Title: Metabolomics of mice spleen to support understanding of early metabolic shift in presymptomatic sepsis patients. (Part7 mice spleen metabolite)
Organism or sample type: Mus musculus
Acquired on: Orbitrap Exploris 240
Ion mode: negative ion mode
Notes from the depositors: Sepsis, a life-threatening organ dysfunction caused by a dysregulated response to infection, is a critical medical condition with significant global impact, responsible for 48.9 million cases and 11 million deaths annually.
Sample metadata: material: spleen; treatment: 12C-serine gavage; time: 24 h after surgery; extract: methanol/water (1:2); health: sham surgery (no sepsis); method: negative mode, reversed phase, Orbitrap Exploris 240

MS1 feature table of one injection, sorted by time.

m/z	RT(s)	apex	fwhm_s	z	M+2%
340.203	825	3.5e4	22	-	-
102.942	825	3.2e4	5	-	-
489.826	825	5.1e4	58	-	-
576.863	825	5.0e4	57	-	-
223.902	826	1.7e5	22	-	-
437.814	826	3.8e4	44	-	-
256.868	826	3.6e4	26	-	-
222.841	827	5.5e4	5	-	-
271.874	827	4.8e4	102	-	-
284.877	827	4.6e4	7	-	-
544.818	827	4.3e4	11	-	-
197.924	827	4.2e4	7	-	-
191.936	827	4.1e4	6	-	-
342.854	827	3.9e4	39	-	-
426.829	827	3.9e4	16	-	-
566.772	827	3.7e4	4	-	-
142.929	827	3.6e4	4	-	-
535.807	827	3.5e4	8	-	-
553.876	827	3.5e4	3	-	-
201.867	827	3.4e4	11	-	-
131.944	827	4.1e4	81	-	-
285.853	827	3.8e4	20	-	-
486.786	828	5.1e4	84	-	-
778.711	828	3.6e4	20	-	-
278.890	829	4.6e4	82	-	-
154.974	829	3.5e4	10	-	-
667.705	829	3.2e4	9	-	-
136.872	829	3.7e4	12	-	-
209.928	829	3.3e4	18	-	-
474.781	829	3.3e4	5	-	-
290.890	830	4.1e4	23	-	-
579.811	830	3.7e4	7	-	-
679.705	830	3.2e4	9	-	-
328.891	831	4.0e4	33	-	-
294.880	831	3.7e4	28	-	-
355.849	831	3.6e4	7	-	-
594.838	831	3.5e4	9	-	-
337.876	831	3.5e4	5	-	-
748.725	831	3.2e4	17	-	-
263.866	831	4.6e4	35	-	-
182.902	831	4.0e4	44	-	-
669.750	832	3.9e4	36	-	-
327.906	832	3.7e4	7	-	-
128.871	832	3.1e4	40	-	-
462.878	833	6.5e4	14	-	-
507.876	833	4.7e4	61	-	-
654.720	833	4.0e4	10	-	-
455.786	833	3.9e4	13	-	-
417.849	833	3.6e4	7	-	-
672.780	833	3.5e4	9	-	-
538.826	833	3.4e4	20	-	-
215.862	833	3.3e4	16	-	-
343.893	833	3.3e4	7	-	-
159.887	833	3.3e4	56	-	-
212.921	834	5.6e4	73	-	-
230.905	834	3.8e4	11	-	-
189.940	834	3.4e4	9	-	-
500.784	834	3.3e4	13	-	-
407.879	834	3.1e4	5	-	-
325.907	835	4.0e4	32	-	-
168.836	835	3.4e4	3	-	-
860.678	835	3.7e4	5	-	-
220.945	835	3.2e4	10	-	-
166.994	835	3.2e4	12	-	-
201.866	836	5.5e4	10	-	-
171.947	836	4.5e4	36	-	-
222.841	836	4.1e4	5	-	-
328.891	836	3.7e4	11	-	-
165.894	836	3.6e4	7	-	-
141.936	836	3.6e4	62	-	-
130.984	836	3.5e4	13	-	-
131.944	836	3.5e4	6	-	-
414.851	836	3.4e4	5	-	-
115.957	836	3.2e4	9	-	-
86.947	837	5.1e4	6	-	-
284.878	837	3.4e4	9	-	-
454.135	837	3.4e4	9	-	-
754.740	837	5.1e4	69	-	-
216.870	837	4.5e4	13	-	-
468.816	837	4.0e4	30	-	-
544.819	837	3.7e4	18	-	-
498.850	837	3.4e4	5	-	-
617.767	837	3.4e4	23	-	-
612.748	837	3.3e4	6	-	-
147.935	838	4.8e4	62	-	-
418.846	838	3.5e4	9	-	-
102.934	839	7.8e4	9	-	-
778.712	839	4.0e4	9	-	-
261.881	839	3.5e4	20	-	-
483.792	839	3.4e4	5	-	-
175.962	839	7.3e4	34	-	-
244.884	839	4.2e4	27	-	-
451.808	839	3.8e4	28	-	-
678.796	839	3.5e4	7	-	-
538.802	839	3.5e4	18	-	-
452.922	839	3.1e4	4	-	-
89.941	840	5.4e4	60	-	-
218.952	840	4.0e4	20	-	-
228.897	840	4.0e4	15	-	-
474.781	840	3.9e4	11	-	-
